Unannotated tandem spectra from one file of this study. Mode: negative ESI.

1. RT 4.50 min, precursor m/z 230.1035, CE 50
130.088	100
99.009	73

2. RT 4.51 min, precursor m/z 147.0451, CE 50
147.045	100
92.028	47

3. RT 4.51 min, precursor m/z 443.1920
327.108	100
147.045	47

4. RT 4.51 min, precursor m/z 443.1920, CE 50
443.192	100
59.014	1

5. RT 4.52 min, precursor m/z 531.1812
531.183	100

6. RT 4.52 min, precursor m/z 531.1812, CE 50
158.083	100
116.071	23
202.073	20
159.083	10
328.103	7

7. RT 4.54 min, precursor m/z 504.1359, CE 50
167.036	100
504.139	40

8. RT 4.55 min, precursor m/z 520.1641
503.177	100
504.180	25
505.182	6

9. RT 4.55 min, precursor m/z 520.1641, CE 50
61.988	100
237.080	17

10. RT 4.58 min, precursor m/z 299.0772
299.077	100

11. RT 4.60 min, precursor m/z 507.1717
507.172	100

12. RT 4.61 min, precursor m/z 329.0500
329.051	100
